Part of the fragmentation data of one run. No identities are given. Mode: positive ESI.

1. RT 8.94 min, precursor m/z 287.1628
91.058 | 8
107.087 | 9
131.085 | 8
157.068 | 7
168.090 | 8
171.080 | 9
183.982 | 10
185.094 | 10
185.134 | 7
189.165 | 9
206.131 | 8
209.093 | 8
211.153 | 11
231.213 | 8
243.208 | 9
246.879 | 9
250.057 | 9
251.964 | 9
269.189 | 12
269.237 | 12
281.962 | 8
287.162 | 100

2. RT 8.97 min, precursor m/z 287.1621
131.083 | 10
139.111 | 9
142.075 | 9
143.080 | 11
149.057 | 9
157.101 | 8
171.076 | 11
180.955 | 10
184.068 | 16
185.090 | 10
187.939 | 9
203.150 | 10
204.927 | 9
209.126 | 10
228.187 | 9
249.953 | 10
265.144 | 12
269.193 | 26
269.223 | 8
285.185 | 10
285.284 | 9
287.162 | 100

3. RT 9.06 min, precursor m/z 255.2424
109.106 | 10
130.158 | 31
131.165 | 13
136.930 | 6
152.036 | 7
156.137 | 10
157.146 | 8
158.093 | 7
167.139 | 7
187.004 | 7
187.105 | 6
192.954 | 7
193.064 | 7
194.935 | 7
196.062 | 11
208.179 | 9
212.129 | 7
219.207 | 11
225.104 | 10
233.117 | 8
245.081 | 9
255.242 | 100

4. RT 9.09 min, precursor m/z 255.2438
105.072 | 10
130.158 | 74
131.160 | 11
135.043 | 15
139.106 | 10
140.913 | 13
151.151 | 12
153.123 | 13
154.130 | 14
156.139 | 13
157.098 | 9
160.123 | 12
163.139 | 10
164.120 | 14
170.158 | 11
191.990 | 12
193.078 | 10
195.979 | 13
214.909 | 13
219.210 | 9
230.965 | 11
255.242 | 100

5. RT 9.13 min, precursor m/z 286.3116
104.058 | 2
104.112 | 2
136.867 | 2
143.082 | 2
157.103 | 2
180.952 | 2
183.114 | 2
184.076 | 2
193.997 | 3
217.109 | 2
228.972 | 2
231.119 | 2
234.179 | 2
254.990 | 2
262.155 | 2
268.154 | 3
268.303 | 3
269.304 | 4
270.306 | 2
271.193 | 2
277.148 | 2
286.310 | 100

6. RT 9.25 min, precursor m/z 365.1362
95.086 | 7
149.025 | 6
166.982 | 7
192.885 | 7
197.156 | 7
212.080 | 6
237.056 | 8
237.986 | 7
243.105 | 8
278.946 | 6
286.303 | 6
297.891 | 7
322.972 | 6
323.204 | 10
327.235 | 6
327.400 | 6
332.287 | 7
335.688 | 8
341.168 | 6
363.152 | 6
363.248 | 13
365.132 | 100

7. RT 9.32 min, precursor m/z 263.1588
115.965 | 1
124.021 | 3
132.085 | 1
147.970 | 1
150.023 | 3
150.055 | 1
151.032 | 36
152.037 | 6
153.028 | 3
163.030 | 4
164.037 | 2
177.052 | 1
182.836 | 1
197.928 | 1
207.095 | 24
208.096 | 3
209.090 | 2
211.975 | 1
220.078 | 1
227.085 | 1
261.135 | 5
263.157 | 100

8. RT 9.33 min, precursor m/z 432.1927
136.930 | 22
199.783 | 15
217.107 | 22
223.123 | 19
239.117 | 16
286.132 | 15
315.172 | 16
317.199 | 22
319.092 | 14
329.150 | 19
339.095 | 13
356.140 | 21
374.144 | 16
386.185 | 18
389.169 | 24
404.192 | 18
404.986 | 13
405.185 | 20
406.227 | 15
414.182 | 33
419.142 | 13
432.192 | 100

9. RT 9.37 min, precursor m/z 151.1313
117.067 | 3
120.079 | 9
134.096 | 29
135.104 | 100
136.107 | 8
151.131 | 21

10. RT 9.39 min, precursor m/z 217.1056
105.033 | 23
105.070 | 10
107.087 | 8
125.977 | 9
132.889 | 5
146.992 | 8
158.080 | 6
160.025 | 7
161.092 | 12
171.083 | 10
173.096 | 20
184.133 | 8
185.107 | 10
209.076 | 8
217.105 | 100

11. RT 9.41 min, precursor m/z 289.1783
105.076 | 4
111.078 | 5
120.081 | 4
129.090 | 6
133.098 | 5
141.068 | 5
144.055 | 6
145.096 | 4
148.965 | 5
185.093 | 5
209.128 | 5
227.181 | 6
232.176 | 6
235.084 | 4
242.210 | 5
243.029 | 4
251.235 | 5
265.128 | 5
273.130 | 7
276.095 | 6
286.199 | 6
289.176 | 100

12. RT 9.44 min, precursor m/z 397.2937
171.122 | 9
173.120 | 10
222.974 | 10
246.048 | 12
256.065 | 12
280.201 | 10
282.173 | 11
287.011 | 11
298.209 | 15
300.746 | 10
310.205 | 11
312.085 | 11
315.165 | 10
316.224 | 14
325.121 | 12
331.935 | 9
356.212 | 25
374.225 | 14
380.912 | 12
385.052 | 10
395.221 | 10
397.291 | 100

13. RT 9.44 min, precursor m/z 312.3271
95.100 | 7
154.080 | 7
161.094 | 6
165.087 | 7
191.037 | 6
215.064 | 6
216.060 | 6
217.144 | 8
231.140 | 7
237.115 | 8
242.031 | 9
249.151 | 16
252.170 | 8
254.247 | 7
258.162 | 9
267.105 | 6
270.041 | 6
272.029 | 7
279.169 | 9
292.227 | 7
298.830 | 6
312.325 | 100

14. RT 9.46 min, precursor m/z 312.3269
99.049 | 12
110.104 | 13
121.102 | 12
140.142 | 15
142.075 | 12
147.117 | 14
154.080 | 17
161.132 | 14
163.152 | 11
177.166 | 15
178.169 | 14
181.156 | 15
187.146 | 12
233.220 | 15
240.152 | 20
251.115 | 11
279.169 | 15
289.102 | 10
290.165 | 13
292.884 | 11
310.308 | 14
312.324 | 100

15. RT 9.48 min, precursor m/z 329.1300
130.928 | 12
134.997 | 12
143.903 | 10
144.998 | 13
155.938 | 15
156.132 | 12
201.006 | 12
207.127 | 12
247.238 | 11
251.131 | 11
254.126 | 11
267.073 | 11
272.118 | 12
284.132 | 10
286.192 | 12
306.067 | 10
307.765 | 13
309.275 | 11
310.308 | 16
327.193 | 20
327.226 | 28
329.129 | 100

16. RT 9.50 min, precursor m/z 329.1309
130.064 | 5
131.092 | 7
133.075 | 5
156.136 | 6
157.098 | 6
161.132 | 6
187.039 | 6
209.099 | 5
215.172 | 5
238.102 | 5
247.138 | 6
249.082 | 6
261.125 | 5
282.273 | 6
286.324 | 5
289.210 | 5
309.909 | 8
310.217 | 6
324.239 | 5
327.194 | 11
327.224 | 12
329.129 | 100

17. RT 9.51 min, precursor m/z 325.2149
105.070 | 8
120.993 | 6
150.101 | 6
176.911 | 8
192.893 | 6
215.195 | 6
224.099 | 6
234.932 | 5
238.960 | 7
254.079 | 6
257.130 | 7
267.274 | 5
282.300 | 5
284.904 | 7
285.143 | 8
291.265 | 7
304.030 | 7
304.089 | 5
307.213 | 7
310.304 | 7
323.236 | 7
325.214 | 100

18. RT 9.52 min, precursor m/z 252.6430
118.920 | 66
136.931 | 100
149.132 | 16
150.057 | 14
154.941 | 27
156.951 | 15
158.934 | 21
165.955 | 14
172.954 | 14
178.970 | 21
190.960 | 18
192.175 | 16
193.192 | 19
195.074 | 13
195.979 | 16
197.987 | 14
213.113 | 16
228.976 | 14
230.962 | 14
239.098 | 13
242.998 | 17
245.973 | 18

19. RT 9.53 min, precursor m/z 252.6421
95.084 | 9
118.921 | 46
123.114 | 9
136.930 | 100
136.955 | 10
140.924 | 9
149.062 | 10
152.004 | 9
154.072 | 9
154.941 | 40
172.949 | 28
173.133 | 9
174.953 | 9
189.166 | 10
190.955 | 10
208.122 | 8
211.061 | 9
211.926 | 10
212.997 | 12
233.230 | 9
242.149 | 8
246.988 | 8

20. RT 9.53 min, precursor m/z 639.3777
166.089 | 14
177.111 | 20
207.789 | 15
243.153 | 13
263.821 | 13
287.163 | 14
336.677 | 12
343.221 | 12
365.134 | 71
366.142 | 24
461.218 | 14
558.426 | 12
595.347 | 13
595.681 | 16
596.008 | 13
602.026 | 15
610.356 | 14
615.320 | 12
629.390 | 15
637.361 | 12
637.705 | 20
639.375 | 100

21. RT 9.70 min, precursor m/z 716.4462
131.066 | 14
133.085 | 17
144.078 | 38
147.078 | 12
177.111 | 19
184.073 | 14
243.114 | 13
247.205 | 12
365.139 | 12
411.238 | 15
451.234 | 15
452.257 | 14
653.372 | 13
672.395 | 14
683.405 | 47
683.909 | 28
684.407 | 12
712.357 | 13
712.867 | 47
713.364 | 32
713.867 | 14
716.439 | 100

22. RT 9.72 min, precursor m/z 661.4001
121.063 | 4
133.089 | 3
157.086 | 2
203.029 | 2
243.149 | 5
247.202 | 3
248.208 | 4
340.213 | 2
365.135 | 18
366.136 | 4
598.355 | 3
598.851 | 2
617.173 | 3
617.862 | 3
618.359 | 3
639.375 | 3
658.310 | 4
658.383 | 3
658.585 | 3
659.372 | 3
659.683 | 6
661.394 | 100

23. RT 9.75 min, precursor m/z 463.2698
127.153 | 9
135.001 | 9
142.061 | 11
161.064 | 12
174.072 | 15
189.044 | 9
202.083 | 9
228.124 | 10
233.084 | 10
242.855 | 9
257.095 | 10
262.126 | 9
291.183 | 10
291.248 | 10
292.108 | 9
336.940 | 10
420.234 | 12
423.282 | 15
431.033 | 9
437.157 | 12
461.260 | 12
463.268 | 100

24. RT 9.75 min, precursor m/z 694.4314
105.070 | 22
167.111 | 25
177.110 | 44
247.203 | 32
254.139 | 22
365.135 | 23
399.243 | 41
495.253 | 27
545.666 | 23
551.305 | 24
637.235 | 24
645.605 | 23
661.395 | 92
661.461 | 23
661.894 | 100
661.953 | 23
662.396 | 30
669.381 | 29
669.900 | 24
670.879 | 31
691.352 | 33
694.434 | 70

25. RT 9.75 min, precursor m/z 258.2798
105.070 | 5
128.988 | 9
138.090 | 8
138.959 | 7
139.111 | 6
152.945 | 6
173.091 | 5
175.904 | 7
185.050 | 6
190.982 | 7
197.965 | 9
214.122 | 8
214.912 | 6
214.979 | 6
224.045 | 7
224.979 | 6
225.122 | 5
237.026 | 5
238.155 | 7
239.052 | 7
256.299 | 31
258.278 | 100

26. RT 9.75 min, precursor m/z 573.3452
146.095 | 8
177.112 | 9
255.143 | 9
291.227 | 8
297.675 | 8
319.224 | 8
322.973 | 15
333.209 | 8
341.209 | 10
356.147 | 9
551.324 | 15
551.652 | 19
552.320 | 10
552.649 | 9
553.902 | 8
556.659 | 8
557.299 | 8
570.327 | 11
570.960 | 13
571.290 | 14
571.369 | 8
573.342 | 100

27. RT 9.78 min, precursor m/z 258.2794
109.077 | 11
117.069 | 10
134.992 | 4
155.064 | 12
186.931 | 10
218.130 | 7
219.066 | 6
220.104 | 11
221.189 | 6
229.150 | 4
233.190 | 5
235.109 | 10
239.942 | 5
240.257 | 10
248.172 | 7
256.255 | 6
256.300 | 78
258.279 | 100

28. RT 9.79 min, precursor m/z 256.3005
128.984 | 6
128.999 | 4
132.000 | 5
132.087 | 6
139.111 | 5
147.045 | 6
150.970 | 3
169.992 | 7
192.945 | 5
199.072 | 3
202.983 | 4
203.031 | 6
203.221 | 3
227.097 | 5
228.997 | 8
234.959 | 6
237.740 | 3
240.260 | 6
254.212 | 5
256.298 | 100

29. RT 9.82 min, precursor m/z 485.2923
131.060 | 14
153.076 | 15
159.118 | 16
188.102 | 19
194.094 | 14
232.127 | 16
245.193 | 14
257.060 | 15
263.992 | 14
275.880 | 14
319.191 | 21
387.207 | 15
429.163 | 13
439.678 | 19
446.044 | 17
463.261 | 25
469.323 | 14
482.304 | 13
482.359 | 16
482.883 | 18
482.941 | 18
485.292 | 100

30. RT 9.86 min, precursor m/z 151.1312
107.070 | 3
107.087 | 2
120.081 | 7
121.087 | 2
134.097 | 29
135.104 | 100
136.107 | 10
148.114 | 3
151.130 | 26

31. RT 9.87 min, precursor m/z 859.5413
230.943 | 9
327.222 | 9
327.243 | 12
359.199 | 11
376.188 | 9
414.911 | 10
426.746 | 10
457.405 | 14
539.079 | 9
553.054 | 9
559.188 | 9
638.982 | 10
654.158 | 13
694.889 | 9
715.867 | 9
739.369 | 9
749.953 | 9
813.411 | 9
815.983 | 8
856.541 | 9
857.063 | 10
859.541 | 100

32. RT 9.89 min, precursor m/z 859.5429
133.082 | 5
242.279 | 5
247.210 | 5
325.214 | 6
327.229 | 10
332.240 | 6
355.214 | 8
419.904 | 5
448.350 | 5
494.560 | 5
521.295 | 5
540.286 | 6
542.926 | 5
619.740 | 6
694.149 | 5
715.276 | 5
758.014 | 7
773.434 | 5
775.112 | 8
842.929 | 5
854.495 | 6
859.536 | 100

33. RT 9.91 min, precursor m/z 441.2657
135.077 | 5
155.077 | 4
218.077 | 5
232.926 | 4
257.132 | 4
265.057 | 6
272.157 | 6
330.139 | 4
343.909 | 4
381.203 | 5
400.820 | 5
409.247 | 4
412.296 | 5
419.228 | 6
422.780 | 5
424.279 | 5
426.286 | 5
430.326 | 4
438.260 | 5
439.279 | 7
439.507 | 5
441.261 | 100

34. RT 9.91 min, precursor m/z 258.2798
107.089 | 13
133.050 | 15
136.929 | 6
156.139 | 10
172.022 | 4
184.985 | 5
185.028 | 8
201.085 | 7
201.882 | 9
215.145 | 9
219.098 | 7
226.121 | 8
232.980 | 4
237.912 | 8
239.126 | 10
240.063 | 11
256.174 | 7
256.298 | 8
258.279 | 100

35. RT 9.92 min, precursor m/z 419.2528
91.055 | 12
137.095 | 11
148.021 | 11
168.997 | 11
188.925 | 11
196.079 | 14
199.154 | 11
215.183 | 11
229.102 | 11
233.060 | 10
274.213 | 11
307.203 | 11
331.174 | 10
331.214 | 10
335.250 | 10
353.268 | 14
354.266 | 15
374.099 | 13
407.690 | 12
416.241 | 10
416.755 | 14
419.249 | 100

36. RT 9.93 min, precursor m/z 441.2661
146.082 | 5
146.112 | 4
150.099 | 3
165.092 | 3
173.133 | 4
203.179 | 3
227.106 | 4
243.013 | 4
255.079 | 5
287.139 | 3
339.164 | 3
359.200 | 4
372.857 | 4
381.064 | 3
390.287 | 4
403.243 | 3
416.059 | 4
417.668 | 4
420.308 | 4
438.754 | 5
439.254 | 3
441.262 | 100

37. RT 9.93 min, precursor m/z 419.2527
104.105 | 6
111.080 | 6
121.067 | 6
133.098 | 7
142.942 | 6
171.060 | 8
183.116 | 8
200.099 | 9
216.924 | 6
227.126 | 8
239.000 | 6
246.173 | 8
264.270 | 8
291.054 | 8
309.926 | 6
353.264 | 11
371.133 | 7
381.200 | 7
387.238 | 7
417.363 | 7
417.729 | 8
419.249 | 100

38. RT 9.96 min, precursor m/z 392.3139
123.081 | 12
136.079 | 13
172.939 | 14
184.066 | 14
189.037 | 13
204.964 | 16
207.053 | 24
262.117 | 14
286.876 | 14
297.988 | 13
319.000 | 14
330.990 | 13
331.663 | 12
337.060 | 15
344.267 | 12
348.994 | 16
349.289 | 12
353.965 | 12
355.025 | 12
367.012 | 15
390.307 | 31
392.312 | 100

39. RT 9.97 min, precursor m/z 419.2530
121.065 | 3
135.045 | 3
162.048 | 3
169.077 | 3
184.074 | 3
185.079 | 3
197.128 | 3
202.080 | 3
217.050 | 3
232.871 | 3
259.109 | 3
260.129 | 3
287.146 | 3
301.146 | 3
316.176 | 3
353.201 | 3
401.318 | 3
416.233 | 3
416.742 | 8
417.242 | 3
417.692 | 3
419.249 | 100

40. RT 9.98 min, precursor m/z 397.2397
195.066 | 6
199.100 | 6
209.119 | 7
224.025 | 7
242.136 | 7
256.129 | 7
264.281 | 7
274.962 | 7
298.940 | 7
304.068 | 6
318.023 | 7
333.194 | 7
343.724 | 8
357.222 | 6
359.213 | 12
371.256 | 6
372.722 | 8
394.221 | 6
395.186 | 7
395.243 | 17
395.736 | 7
397.236 | 100

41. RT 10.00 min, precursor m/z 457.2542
108.043 | 12
164.102 | 13
178.118 | 17
180.990 | 12
206.057 | 12
221.172 | 18
236.165 | 14
245.891 | 10
247.927 | 11
285.138 | 39
295.184 | 10
324.906 | 13
340.863 | 11
367.694 | 13
396.393 | 10
416.944 | 10
418.343 | 10
426.840 | 11
429.163 | 11
455.160 | 10
455.315 | 12
457.251 | 100

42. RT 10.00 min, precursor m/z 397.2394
97.966 | 3
119.082 | 4
131.004 | 4
145.070 | 5
172.069 | 4
184.079 | 3
190.043 | 4
234.112 | 4
240.130 | 4
271.152 | 5
338.362 | 4
341.210 | 4
348.928 | 4
351.169 | 4
351.352 | 4
357.049 | 3
357.241 | 4
376.007 | 4
394.723 | 4
395.138 | 4
395.274 | 4
397.237 | 100

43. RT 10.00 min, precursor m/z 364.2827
149.135 | 11
160.055 | 13
167.993 | 23
168.999 | 10
209.883 | 11
222.179 | 12
251.083 | 10
257.143 | 13
261.196 | 11
276.237 | 12
297.067 | 10
309.222 | 10
321.115 | 11
321.271 | 11
323.193 | 12
323.727 | 11
324.195 | 13
325.207 | 27
325.904 | 10
341.209 | 10
347.294 | 16
364.278 | 100

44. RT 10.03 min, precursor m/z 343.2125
100.931 | 48
111.094 | 48
159.193 | 53
163.073 | 50
213.238 | 53
224.138 | 57
238.880 | 52
256.916 | 58
257.191 | 48
264.270 | 80
301.155 | 64
302.176 | 62
310.319 | 67
311.723 | 61
322.207 | 67
323.161 | 51
324.287 | 94
327.239 | 58
340.187 | 57
341.203 | 55
341.229 | 100
341.351 | 86

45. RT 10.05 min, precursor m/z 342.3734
135.006 | 4
135.117 | 4
146.153 | 5
157.101 | 5
161.127 | 4
164.079 | 4
174.188 | 6
206.898 | 6
212.236 | 4
220.884 | 4
228.235 | 4
230.245 | 7
289.122 | 5
294.278 | 5
298.892 | 4
299.168 | 4
305.138 | 4
305.677 | 5
309.226 | 5
325.232 | 6
340.204 | 8
342.371 | 100

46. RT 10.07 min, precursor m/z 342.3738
140.125 | 6
143.085 | 6
156.179 | 7
163.076 | 5
164.079 | 5
174.183 | 8
230.253 | 6
231.249 | 5
247.070 | 5
250.113 | 5
252.097 | 5
269.796 | 5
296.200 | 5
297.243 | 6
302.161 | 5
304.756 | 4
310.313 | 4
312.676 | 5
324.356 | 4
330.711 | 6
340.195 | 7
342.373 | 100

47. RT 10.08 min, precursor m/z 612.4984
119.087 | 6
138.935 | 6
168.105 | 6
233.123 | 7
252.992 | 6
256.005 | 6
283.207 | 5
291.119 | 6
308.256 | 30
325.213 | 14
327.228 | 100
328.231 | 28
329.230 | 9
465.226 | 6
516.933 | 7
534.915 | 5
539.260 | 6
542.092 | 6
557.159 | 8
585.685 | 5
609.655 | 6
610.367 | 7

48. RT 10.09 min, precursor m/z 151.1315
93.073 | 2
94.070 | 3
120.080 | 9
121.089 | 3
134.096 | 32
135.104 | 100
136.108 | 9
137.110 | 2
149.117 | 3
151.131 | 27

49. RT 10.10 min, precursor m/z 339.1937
127.043 | 14
167.029 | 14
177.120 | 13
185.990 | 13
186.925 | 17
212.239 | 13
231.173 | 14
255.070 | 14
257.146 | 14
262.139 | 19
268.017 | 14
268.258 | 15
290.990 | 14
313.179 | 17
317.108 | 14
318.211 | 15
321.318 | 17
324.365 | 13
330.378 | 13
337.108 | 22
337.270 | 19
339.193 | 100

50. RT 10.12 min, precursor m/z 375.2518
135.001 | 10
147.057 | 8
157.141 | 12
185.153 | 10
202.969 | 9
294.897 | 11
307.015 | 8
313.162 | 8
326.882 | 8
331.200 | 9
335.181 | 10
337.206 | 7
339.190 | 8
342.154 | 8
345.683 | 11
353.201 | 7
354.118 | 9
355.224 | 8
357.982 | 11
361.822 | 8
373.248 | 12
375.250 | 100

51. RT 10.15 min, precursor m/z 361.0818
106.088 | 21
156.138 | 62
167.042 | 15
184.072 | 27
205.938 | 13
207.881 | 14
207.935 | 13
250.195 | 14
282.163 | 17
315.204 | 15
321.222 | 14
341.356 | 20
342.081 | 13
342.166 | 14
345.117 | 23
350.156 | 17
350.655 | 18
351.102 | 81
351.211 | 13
352.237 | 15
358.367 | 98
359.370 | 100

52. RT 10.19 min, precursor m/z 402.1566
107.084 | 14
119.088 | 11
131.083 | 19
135.017 | 9
135.082 | 19
135.117 | 8
157.101 | 23
160.122 | 12
167.993 | 61
169.983 | 11
173.131 | 15
175.112 | 14
175.149 | 19
199.145 | 11
217.156 | 19
235.167 | 39
290.681 | 9
334.136 | 9
345.105 | 28
372.872 | 10
400.370 | 10
402.156 | 100

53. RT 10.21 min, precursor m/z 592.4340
135.078 | 8
156.138 | 39
157.136 | 8
177.118 | 8
188.103 | 8
209.111 | 8
221.160 | 8
259.017 | 9
270.028 | 7
270.315 | 100
271.317 | 10
273.216 | 8
291.350 | 9
309.128 | 8
324.142 | 10
330.812 | 8
341.246 | 9
345.111 | 13
468.836 | 7
498.943 | 8
520.314 | 9
589.462 | 8

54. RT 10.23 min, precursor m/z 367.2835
95.084 | 8
140.993 | 7
161.041 | 7
166.060 | 8
201.938 | 7
221.930 | 7
240.134 | 10
251.159 | 7
254.206 | 7
275.094 | 7
279.183 | 8
315.310 | 7
325.215 | 18
327.230 | 26
329.247 | 7
334.318 | 7
341.238 | 8
349.277 | 12
365.137 | 21
365.188 | 8
365.363 | 7
367.283 | 100

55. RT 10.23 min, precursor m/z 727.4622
116.046 | 9
184.071 | 10
357.147 | 9
375.250 | 11
405.215 | 10
407.281 | 14
419.189 | 13
421.333 | 10
477.272 | 9
485.271 | 10
488.296 | 10
504.440 | 11
622.285 | 9
653.136 | 10
681.425 | 9
690.913 | 10
695.447 | 22
697.920 | 9
708.326 | 10
723.449 | 11
725.635 | 9
727.455 | 100

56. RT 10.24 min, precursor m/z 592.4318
134.999 | 15
156.141 | 44
157.141 | 13
161.130 | 15
188.073 | 18
232.137 | 17
243.175 | 15
247.217 | 17
270.314 | 100
270.974 | 14
271.317 | 28
296.173 | 14
303.139 | 13
357.166 | 13
468.044 | 14
469.220 | 14
485.771 | 18
495.238 | 15
502.787 | 13
534.413 | 13
589.457 | 13
590.681 | 14

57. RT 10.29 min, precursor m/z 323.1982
100.082 | 35
138.122 | 32
139.013 | 33
156.139 | 57
172.114 | 100
180.896 | 35
189.155 | 28
192.180 | 31
198.080 | 42
205.155 | 40
206.855 | 34
212.210 | 30
225.161 | 30
244.203 | 39
245.917 | 31
282.973 | 39
283.263 | 32
299.164 | 44
302.962 | 38
304.179 | 34
305.246 | 32
319.946 | 29

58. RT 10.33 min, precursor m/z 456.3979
115.096 | 11
133.100 | 10
156.139 | 25
199.011 | 12
206.149 | 15
211.903 | 13
239.246 | 11
244.168 | 27
245.118 | 15
267.278 | 11
319.181 | 12
340.019 | 13
351.248 | 13
385.217 | 11
395.016 | 14
413.280 | 10
413.813 | 15
414.299 | 14
419.293 | 11
436.334 | 20
446.814 | 15
456.397 | 100

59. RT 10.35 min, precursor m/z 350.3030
179.136 | 15
184.076 | 8
196.944 | 8
210.180 | 8
212.991 | 8
250.907 | 10
264.267 | 18
265.135 | 9
265.161 | 9
266.153 | 8
270.312 | 11
285.177 | 8
287.089 | 10
301.169 | 8
306.199 | 9
309.079 | 10
330.259 | 9
333.275 | 8
337.974 | 12
342.195 | 14
348.007 | 8
350.303 | 100

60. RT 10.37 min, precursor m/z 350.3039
116.964 | 8
123.083 | 10
142.983 | 10
173.885 | 9
179.139 | 8
204.025 | 10
256.913 | 10
258.930 | 7
262.146 | 13
265.264 | 8
283.167 | 7
304.266 | 9
310.193 | 6
311.080 | 11
311.189 | 10
323.730 | 9
327.188 | 7
328.933 | 7
330.161 | 9
330.255 | 8
338.688 | 9
350.301 | 100

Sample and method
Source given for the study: mixed oral bacterial isolates
Acquired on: maXis
Preparation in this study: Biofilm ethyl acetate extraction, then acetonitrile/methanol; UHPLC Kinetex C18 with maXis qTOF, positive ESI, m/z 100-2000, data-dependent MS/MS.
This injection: material: biofilm extract
Project: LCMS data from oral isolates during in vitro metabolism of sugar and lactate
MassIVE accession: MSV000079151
